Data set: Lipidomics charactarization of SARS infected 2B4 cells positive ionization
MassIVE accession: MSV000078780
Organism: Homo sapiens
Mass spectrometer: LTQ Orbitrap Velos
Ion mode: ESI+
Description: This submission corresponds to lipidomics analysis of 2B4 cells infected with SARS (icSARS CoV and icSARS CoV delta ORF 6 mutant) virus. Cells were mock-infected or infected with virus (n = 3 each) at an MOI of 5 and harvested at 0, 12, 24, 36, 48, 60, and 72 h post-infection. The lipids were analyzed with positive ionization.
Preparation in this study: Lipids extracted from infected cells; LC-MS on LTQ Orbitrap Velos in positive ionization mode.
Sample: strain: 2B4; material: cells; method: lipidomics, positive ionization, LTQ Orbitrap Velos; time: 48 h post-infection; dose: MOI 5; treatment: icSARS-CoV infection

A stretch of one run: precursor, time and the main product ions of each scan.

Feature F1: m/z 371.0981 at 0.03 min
over 70%: 285.008. 30 to 70%: 355.068. 10 to 30%: 91.057. up to 10%: 149.044, 266.998, 268.977, 281.050, 299.060, 342.775.

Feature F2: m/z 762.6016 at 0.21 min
over 70%: 183.979. 30 to 70%: 744.459. 10 to 30%: 577.616, 703.359, 745.407. up to 10%: 184.946, 506.241, 603.485, 621.477, 665.464, 702.646, 718.289, 726.709, 727.437.

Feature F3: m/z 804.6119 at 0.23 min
over 70%: 183.971, 786.631. 30 to 70%: 605.641. 10 to 30%: 619.476, 745.470, 760.464, 769.520, 787.553. up to 10%: 581.279, 621.503, 719.474, 741.808, 743.489, 746.535.

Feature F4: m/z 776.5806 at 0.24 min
over 70%: 591.504, 758.314, 759.320. 30 to 70%: 392.282, 593.058, 717.149, 741.347, 764.531. 10 to 30%: 184.051, 517.338, 577.588, 713.438, 732.513, 733.549.

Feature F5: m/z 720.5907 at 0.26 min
over 70%: 702.355. 30 to 70%: 184.083, 577.488, 579.486, 657.599, 661.342, 685.330, 703.390. 10 to 30%: 535.494, 623.443, 675.791, 677.255, 694.450, 706.137.

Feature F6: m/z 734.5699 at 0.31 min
over 70%: 184.027, 716.422. 30 to 70%: 549.430, 690.342, 717.321. 10 to 30%: 310.284, 545.262, 598.363, 636.441, 671.523, 674.291, 688.497, 699.440, 723.498.

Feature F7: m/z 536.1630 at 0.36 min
over 70%: 299.060. 30 to 70%: 149.044, 281.050, 415.034. 10 to 30%: 167.055, 221.083, 344.974, 359.027. up to 10%: 223.062, 225.042, 239.094, 326.963, 341.016, 520.915.

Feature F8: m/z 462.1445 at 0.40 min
over 70%: 445.120. 30 to 70%: 444.217. 10 to 30%: 427.122. up to 10%: 403.102, 408.902, 416.277, 417.273, 418.160, 426.304, 431.004, 434.149, 443.244, 452.986, 453.680.

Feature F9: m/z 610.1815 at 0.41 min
over 70%: 355.068. 30 to 70%: 285.008. 10 to 30%: 149.044, 221.083, 239.094, 281.050, 299.060, 400.982, 421.218. up to 10%: 344.975, 415.033, 418.993, 422.218, 437.212.

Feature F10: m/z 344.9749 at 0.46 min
over 70%: 327.175. 10 to 30%: 326.164, 328.156. up to 10%: 199.041, 213.117, 227.178, 245.130, 283.130, 285.139, 299.190, 301.108, 309.166, 317.097, 328.961.

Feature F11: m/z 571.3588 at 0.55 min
over 70%: 553.324. 30 to 70%: 554.306, 562.560. 10 to 30%: 527.304, 535.345, 536.379, 560.470. up to 10%: 511.260, 518.293, 528.338, 548.913, 557.617, 559.277, 561.679.

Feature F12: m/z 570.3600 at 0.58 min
over 70%: 552.303, 553.369. 30 to 70%: 561.541. 10 to 30%: 526.289, 534.168, 535.272, 562.335. up to 10%: 385.236, 398.311, 510.287, 524.314, 542.280, 547.673, 559.000.

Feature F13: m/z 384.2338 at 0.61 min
over 70%: 366.259. 30 to 70%: 367.207. 10 to 30%: 340.138, 348.234, 349.172, 365.346, 384.233. up to 10%: 263.131, 322.161, 324.118, 341.241, 356.189, 374.974, 375.866.

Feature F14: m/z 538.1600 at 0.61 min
over 70%: 299.060, 301.057. 30 to 70%: 149.044, 281.050, 282.050, 283.047, 300.061, 417.032. 10 to 30%: 151.041, 167.055, 346.973, 361.025, 460.947, 521.916.

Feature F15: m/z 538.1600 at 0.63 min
over 70%: 521.157. 30 to 70%: 505.141, 520.267. 10 to 30%: 283.010, 519.344, 529.425. up to 10%: 281.049, 353.222, 433.251, 494.265, 502.428, 503.456, 526.630, 528.615.

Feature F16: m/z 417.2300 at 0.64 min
over 70%: 119.085. 30 to 70%: 120.088, 417.225. 10 to 30%: 121.092. up to 10%: 159.117, 175.145, 278.068, 285.066, 346.972, 399.323.

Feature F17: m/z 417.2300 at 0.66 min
over 70%: 399.219. 10 to 30%: 119.022, 120.030, 373.190, 381.199, 400.199. up to 10%: 121.118, 296.041, 297.075, 357.124, 371.361, 382.161, 389.205, 400.992.

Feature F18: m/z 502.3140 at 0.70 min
over 70%: 485.338. 30 to 70%: 361.247, 415.163, 484.317. 10 to 30%: 493.527. up to 10%: 388.148, 413.305, 440.789, 442.408, 458.272, 459.231, 466.382, 467.313, 481.113.

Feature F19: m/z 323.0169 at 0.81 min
over 70%: 323.017. 10 to 30%: 304.023. up to 10%: 98.984, 175.002, 223.038, 251.033, 279.026, 295.022, 296.027, 305.026.

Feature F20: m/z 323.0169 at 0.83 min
over 70%: 305.187. 10 to 30%: 210.976, 279.266, 304.232, 306.214. up to 10%: 235.176, 261.247, 263.146, 286.153, 287.259, 288.096, 295.124, 300.193, 300.819.

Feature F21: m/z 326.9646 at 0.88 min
over 70%: 326.961. 30 to 70%: 98.984. 10 to 30%: 174.992. up to 10%: 95.085, 109.101, 120.047, 133.085, 135.116, 153.069, 233.035, 251.045, 285.008, 308.060, 311.937.

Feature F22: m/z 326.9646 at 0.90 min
over 70%: 250.964. 30 to 70%: 309.164. 10 to 30%: 308.156. up to 10%: 133.105, 174.965, 177.117, 221.128, 253.216, 267.214, 271.185, 281.234, 283.173, 291.122, 310.126.

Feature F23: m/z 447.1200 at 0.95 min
over 70%: 431.105. 10 to 30%: 429.191, 430.190. up to 10%: 141.108, 288.973, 342.983, 385.246, 387.165, 393.384, 403.238, 411.293, 415.180, 416.251, 428.469.

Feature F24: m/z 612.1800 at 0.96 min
over 70%: 357.065. 30 to 70%: 221.083, 285.008, 355.068, 356.069. 10 to 30%: 149.044, 223.080, 239.093, 281.050, 287.005, 299.060, 300.061, 301.058, 402.982.

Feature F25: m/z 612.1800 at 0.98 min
over 70%: 357.015. 30 to 70%: 355.039, 356.059, 600.872. 10 to 30%: 579.076, 594.398, 595.172. up to 10%: 221.076, 281.132, 282.083, 373.113, 593.584, 603.162, 604.228.

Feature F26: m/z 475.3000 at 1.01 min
over 70%: 419.240. 10 to 30%: 363.151, 416.226, 457.205. up to 10%: 415.353, 458.148, 466.335.

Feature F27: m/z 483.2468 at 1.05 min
over 70%: 415.177, 465.173. 30 to 70%: 466.243. 10 to 30%: 227.073, 439.272, 474.174. up to 10%: 171.089, 199.067, 421.002, 423.290, 446.780, 455.182, 464.266, 474.844.

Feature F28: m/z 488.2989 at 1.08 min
over 70%: 415.163, 470.214. 30 to 70%: 471.312. 10 to 30%: 444.185, 453.272, 479.030. up to 10%: 367.093, 400.928, 412.846, 429.200, 443.240, 452.213, 459.309, 479.910.

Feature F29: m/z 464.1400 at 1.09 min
over 70%: 404.938. 30 to 70%: 123.055. 10 to 30%: 260.175, 312.134, 383.171.

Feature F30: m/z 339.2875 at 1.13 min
over 70%: 321.158, 322.170. 30 to 70%: 304.309. 10 to 30%: 253.105, 265.153, 279.204, 283.171, 303.247, 311.219. up to 10%: 135.138, 255.007, 267.047, 269.139, 282.194.

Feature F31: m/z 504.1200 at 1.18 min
over 70%: 486.261, 487.286. 30 to 70%: 469.324. 10 to 30%: 282.026, 363.384, 373.418, 415.198, 416.103, 443.342, 444.332, 460.285, 474.026, 485.323, 492.503.

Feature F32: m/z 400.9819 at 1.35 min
over 70%: 383.216. 30 to 70%: 300.168. 10 to 30%: 283.275, 299.201, 301.171, 311.255, 329.325, 341.201, 365.322, 382.347, 384.106, 385.938. up to 10%: 227.162, 357.254.

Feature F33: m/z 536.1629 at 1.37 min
over 70%: 299.060. 30 to 70%: 149.044, 281.050, 415.034. 10 to 30%: 167.055, 344.974, 359.027. up to 10%: 221.083, 223.062, 225.041, 239.094, 326.963, 341.016, 520.916.

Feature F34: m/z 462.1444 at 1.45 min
over 70%: 445.102. 10 to 30%: 444.168. up to 10%: 341.340, 345.203, 417.324, 418.168, 426.992, 428.980, 431.294, 443.326, 452.943, 453.817.

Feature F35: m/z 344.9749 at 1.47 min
over 70%: 327.121. 10 to 30%: 326.104, 328.953. up to 10%: 273.070, 299.253, 301.218, 309.229, 313.205, 315.124, 328.083.

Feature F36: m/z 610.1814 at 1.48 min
over 70%: 355.068. 30 to 70%: 285.008. 10 to 30%: 149.044, 221.083, 239.094, 281.050, 299.060. up to 10%: 91.057, 167.055, 344.974, 400.982, 415.034, 418.992, 425.320.

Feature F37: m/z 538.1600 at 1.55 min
over 70%: 299.060, 301.057. 30 to 70%: 149.044, 281.050, 283.047, 300.060, 417.032, 521.917. 10 to 30%: 151.041, 167.054, 282.050, 346.973, 460.948, 522.914.

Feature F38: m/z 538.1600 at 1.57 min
over 70%: 521.150. 30 to 70%: 505.112. 10 to 30%: 283.017, 520.311. up to 10%: 281.005, 282.038, 433.272, 494.262, 519.412, 522.136, 529.984.

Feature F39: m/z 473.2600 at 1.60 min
over 70%: 455.219. 30 to 70%: 431.021, 456.241. 10 to 30%: 413.038, 417.134, 427.265, 429.205, 463.891, 465.061. up to 10%: 341.164, 361.154, 397.355, 416.272, 442.790.

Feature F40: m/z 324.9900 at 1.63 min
over 70%: 165.088, 297.009. 30 to 70%: 209.114, 211.127, 269.130, 307.146.

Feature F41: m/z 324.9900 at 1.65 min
over 70%: 307.230. 30 to 70%: 308.180. 10 to 30%: 269.114, 279.171, 280.182, 281.152, 290.283, 306.295. up to 10%: 213.005, 215.218, 251.166, 263.034, 283.075, 315.665.

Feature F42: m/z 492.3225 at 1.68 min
over 70%: 474.269, 475.314. 30 to 70%: 483.277. 10 to 30%: 431.879, 436.267, 439.289, 448.290, 457.322, 473.551. up to 10%: 403.074, 462.394, 470.346, 477.139, 484.323.

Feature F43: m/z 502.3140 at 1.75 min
over 70%: 485.315. 30 to 70%: 361.291, 484.213. 10 to 30%: 415.290. up to 10%: 456.405, 458.500, 459.280, 461.155, 466.187, 467.260, 480.130, 493.144, 493.994, 496.115.

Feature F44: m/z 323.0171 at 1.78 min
over 70%: 323.017. 10 to 30%: 251.032, 295.022, 304.022. up to 10%: 98.984, 163.110, 175.002, 223.038, 224.042, 239.035, 250.050, 252.036, 296.025, 305.026.

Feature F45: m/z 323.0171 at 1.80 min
over 70%: 305.151. 30 to 70%: 306.088. 10 to 30%: 209.003, 211.033, 287.181. up to 10%: 135.026, 235.995, 263.296, 267.123, 277.281, 279.157, 287.990, 295.220, 304.234.

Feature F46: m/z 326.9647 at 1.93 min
over 70%: 326.961. 30 to 70%: 98.984. 10 to 30%: 174.991. up to 10%: 123.116, 133.085, 153.070, 233.035, 268.978, 285.008, 308.060.

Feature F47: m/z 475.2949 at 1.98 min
over 70%: 419.212. 10 to 30%: 363.146, 416.210, 457.147. up to 10%: 415.164, 431.093, 458.072, 466.675.

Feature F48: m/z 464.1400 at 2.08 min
over 70%: 404.940. 30 to 70%: 446.003. 10 to 30%: 101.855, 109.059, 118.113, 130.899, 139.012, 141.024, 188.015, 230.858, 275.259, 334.162.

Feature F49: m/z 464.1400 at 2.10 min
over 70%: 446.139, 447.178. 10 to 30%: 429.000. up to 10%: 198.077, 339.312, 404.130, 406.424, 420.218, 422.171, 441.811, 442.681, 445.135, 452.537, 455.468.

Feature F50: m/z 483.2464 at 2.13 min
over 70%: 415.193, 465.120. 10 to 30%: 447.025, 466.164. up to 10%: 143.114, 227.050, 403.237, 421.297, 423.297, 425.067, 439.165, 467.038, 474.201, 475.017.

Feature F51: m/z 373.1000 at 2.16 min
over 70%: 357.021. 10 to 30%: 355.184, 356.142. up to 10%: 187.031, 283.172, 313.152.

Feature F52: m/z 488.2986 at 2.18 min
over 70%: 415.219. 30 to 70%: 470.199, 471.282. 10 to 30%: 400.961, 429.180. up to 10%: 295.108, 428.179, 444.173, 452.307, 453.290, 458.115, 477.274, 479.273, 480.041.

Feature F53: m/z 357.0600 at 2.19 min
over 70%: 287.005, 357.065. 10 to 30%: 91.057, 108.044, 285.008, 286.008. up to 10%: 109.047, 166.822, 263.044, 268.993, 270.975, 328.181, 330.050, 346.420.

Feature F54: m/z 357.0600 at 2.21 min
over 70%: 339.191. 30 to 70%: 268.983, 340.110. 10 to 30%: 245.133, 267.287, 287.072, 297.141. up to 10%: 115.052, 268.046, 285.059, 313.138, 321.243, 327.118, 341.119.

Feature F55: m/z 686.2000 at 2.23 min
over 70%: 431.098. 30 to 70%: 429.117, 430.076. 10 to 30%: 341.008, 342.090, 343.069, 355.236, 357.167, 668.501, 669.328, 674.297. up to 10%: 642.429, 667.688, 677.719.

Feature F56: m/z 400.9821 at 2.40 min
over 70%: 383.236. 30 to 70%: 300.122, 301.168, 385.862. 10 to 30%: 283.335, 299.226, 311.316, 329.033, 341.233, 357.080, 382.342, 384.192, 392.040, 392.767.

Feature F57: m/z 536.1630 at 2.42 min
over 70%: 299.060. 30 to 70%: 149.044, 281.050, 415.034. 10 to 30%: 167.055, 344.975, 359.027, 520.915. up to 10%: 221.083, 223.062, 225.042, 239.094, 341.016, 355.069.

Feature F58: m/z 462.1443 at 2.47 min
over 70%: 445.117. 30 to 70%: 444.204. up to 10%: 341.320, 346.762, 403.201, 417.280, 418.137, 425.686, 426.982, 434.147, 443.310, 446.338, 453.114, 453.984.

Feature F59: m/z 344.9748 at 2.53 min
over 70%: 327.150. 10 to 30%: 326.149, 328.170, 329.062. up to 10%: 233.140, 259.181, 270.983, 285.281, 288.264, 289.242, 299.239, 315.107, 317.174, 336.291.

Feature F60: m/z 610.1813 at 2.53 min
over 70%: 355.068. 30 to 70%: 285.008. 10 to 30%: 149.044, 221.083, 239.094, 281.050, 299.060. up to 10%: 91.057, 167.055, 225.041, 344.974, 400.982, 415.033, 418.993.

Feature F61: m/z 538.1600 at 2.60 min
over 70%: 149.044, 299.060, 301.057. 30 to 70%: 281.050, 283.047, 300.061, 346.972, 417.033, 521.917. 10 to 30%: 151.041, 167.055, 361.024, 460.948, 522.916.

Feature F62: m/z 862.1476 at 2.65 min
over 70%: 845.086. 30 to 70%: 827.256. 10 to 30%: 809.335. up to 10%: 663.589, 677.578, 765.732, 791.200, 805.820, 818.482, 820.511, 832.276, 833.550, 845.735, 850.787.

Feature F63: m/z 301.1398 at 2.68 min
over 70%: 283.162. 30 to 70%: 240.254, 284.144. 10 to 30%: 227.173, 239.207, 245.047, 255.136, 257.091. up to 10%: 175.089, 241.253, 265.137, 266.056, 285.073, 286.122.

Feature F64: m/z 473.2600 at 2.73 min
over 70%: 455.274. 30 to 70%: 413.150, 429.327. 10 to 30%: 417.310, 431.184, 456.166, 464.499. up to 10%: 385.216, 399.265, 400.743, 415.148, 416.350, 421.202, 446.180.

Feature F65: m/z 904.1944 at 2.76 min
over 70%: 891.083. 30 to 70%: 886.663. 10 to 30%: 790.794, 818.245, 860.313, 873.589, 887.541. up to 10%: 644.576, 740.615, 842.424, 845.306, 861.254, 874.679, 876.351.

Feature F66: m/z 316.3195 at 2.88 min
over 70%: 298.156, 316.318. 30 to 70%: 299.118. 10 to 30%: 105.983, 272.136, 273.128, 286.106. up to 10%: 214.111, 260.243, 271.119, 274.125, 280.121, 300.087, 306.714.

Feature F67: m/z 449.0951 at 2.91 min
over 70%: 431.186, 432.028, 433.046. 30 to 70%: 393.136, 430.196. 10 to 30%: 389.221, 405.195, 439.849, 440.815. up to 10%: 377.252, 403.287, 413.362, 417.162, 418.878.

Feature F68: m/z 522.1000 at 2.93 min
over 70%: 504.278. 30 to 70%: 184.080, 503.303, 505.190. 10 to 30%: 512.581. up to 10%: 460.234, 470.501, 478.123, 487.354, 488.452, 499.755, 506.117, 510.726, 513.432.

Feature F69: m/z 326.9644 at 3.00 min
over 70%: 250.982. 10 to 30%: 174.948, 309.244. up to 10%: 133.075, 177.124, 253.195, 267.258, 281.212, 283.078, 291.311, 297.018, 308.235, 310.239, 311.147.

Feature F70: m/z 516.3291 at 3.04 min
over 70%: 102.127. up to 10%: 193.991, 237.051, 264.099, 385.861, 394.003, 401.217, 404.205.

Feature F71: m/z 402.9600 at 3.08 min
over 70%: 385.198. 30 to 70%: 283.296, 384.273, 386.178, 387.945. 10 to 30%: 359.161, 361.251, 387.005. up to 10%: 284.345, 347.142, 367.195, 374.965, 393.960, 394.842.

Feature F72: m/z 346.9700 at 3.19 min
over 70%: 108.044. 10 to 30%: 269.977, 329.050. up to 10%: 109.047, 239.080, 254.044, 271.957, 311.039, 346.972.

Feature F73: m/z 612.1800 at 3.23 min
over 70%: 357.025. 30 to 70%: 355.033, 356.019. 10 to 30%: 594.248, 595.161. up to 10%: 221.124, 281.079, 371.098, 372.129, 373.131, 504.141, 579.120, 596.032, 600.632.

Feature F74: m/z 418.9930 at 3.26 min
over 70%: 363.133, 401.021. 10 to 30%: 275.067, 402.002, 403.060, 409.895, 410.893. up to 10%: 126.979, 265.209, 293.165, 359.170, 375.322, 383.062, 391.299.

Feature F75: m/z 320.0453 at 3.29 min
over 70%: 303.012. 30 to 70%: 302.067. 10 to 30%: 285.039. up to 10%: 151.033, 249.215, 257.202, 258.154, 275.130, 278.061, 292.123, 301.199, 310.738.

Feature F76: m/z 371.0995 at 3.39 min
over 70%: 285.008. 30 to 70%: 355.068. 10 to 30%: 91.057, 371.100. up to 10%: 111.044, 128.953, 129.053, 149.045, 266.998, 268.262, 268.978, 281.050, 299.061, 353.087.

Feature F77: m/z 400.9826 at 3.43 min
over 70%: 383.256. 30 to 70%: 300.148, 385.930. 10 to 30%: 299.159, 301.245, 311.292, 326.989, 382.441, 384.308, 391.650, 392.396. up to 10%: 200.128, 366.158, 379.248.

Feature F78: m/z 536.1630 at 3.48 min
over 70%: 299.060. 30 to 70%: 149.044, 281.050, 415.034. 10 to 30%: 167.055, 344.975, 359.027. up to 10%: 221.083, 223.062, 225.042, 239.094, 326.964, 341.016, 520.914.

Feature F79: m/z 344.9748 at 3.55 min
over 70%: 327.103. 10 to 30%: 326.040, 328.962. up to 10%: 299.217, 301.176, 315.085, 328.155.

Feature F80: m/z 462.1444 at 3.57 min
over 70%: 445.107. 10 to 30%: 444.082. up to 10%: 404.055, 427.203, 429.114, 434.285, 453.162.

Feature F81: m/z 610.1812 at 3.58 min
over 70%: 355.068. 30 to 70%: 285.008. 10 to 30%: 149.044, 221.083, 239.094, 281.050, 299.060. up to 10%: 91.057, 167.054, 225.042, 344.975, 400.982, 415.034, 418.993.

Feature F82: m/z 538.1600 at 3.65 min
over 70%: 149.044, 283.047, 299.060, 301.057. 30 to 70%: 281.050, 300.061, 346.972, 417.032. 10 to 30%: 167.055, 184.072, 282.050, 361.024, 460.950, 521.915.

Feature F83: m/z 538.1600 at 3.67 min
over 70%: 521.175. 30 to 70%: 505.130. 10 to 30%: 283.031, 520.368. up to 10%: 184.068, 281.032, 282.042, 504.483, 519.529.

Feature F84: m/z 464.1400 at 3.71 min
over 70%: 404.939. 30 to 70%: 128.953. 10 to 30%: 158.963, 184.071, 184.888, 308.980, 406.914. up to 10%: 132.041, 165.861, 254.852.

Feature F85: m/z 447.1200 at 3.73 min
over 70%: 128.953, 361.024. 30 to 70%: 149.044, 343.013. 10 to 30%: 167.055, 174.936, 340.882, 359.026, 360.027. up to 10%: 91.057, 210.756, 326.984, 342.023, 344.995.

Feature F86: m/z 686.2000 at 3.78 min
over 70%: 431.086. 30 to 70%: 429.082, 430.056. 10 to 30%: 357.087, 668.140. up to 10%: 340.987, 342.987, 355.101, 356.115, 371.238, 447.201, 550.463, 600.930, 676.978.

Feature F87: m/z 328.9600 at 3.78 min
over 70%: 98.984. 10 to 30%: 174.992, 328.961. up to 10%: 96.995, 128.953, 149.062, 158.963, 176.989, 186.910, 268.977, 269.978, 298.111, 310.040, 311.040.

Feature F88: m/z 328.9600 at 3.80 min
over 70%: 252.957. 30 to 70%: 250.944, 311.228. 10 to 30%: 174.953. up to 10%: 111.092, 176.984, 215.192, 229.108, 273.129, 283.043, 293.698, 310.138, 312.117.

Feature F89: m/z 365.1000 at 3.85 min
over 70%: 185.076, 347.149. 30 to 70%: 203.031, 329.060. 10 to 30%: 280.905, 335.076, 348.061, 356.229. up to 10%: 290.072, 305.137, 320.271, 321.241, 343.859, 357.133.

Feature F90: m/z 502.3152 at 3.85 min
over 70%: 128.953. 30 to 70%: 128.857, 133.085, 164.921, 201.094, 224.839, 234.180, 253.284, 287.964, 291.164, 416.943, 463.030, 479.177, 488.896.

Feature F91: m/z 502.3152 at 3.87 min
over 70%: 485.290. 30 to 70%: 484.239, 493.462. 10 to 30%: 361.218, 416.941, 465.904, 494.315, 496.248. up to 10%: 281.067, 365.976, 415.258, 458.232, 467.165, 498.210.
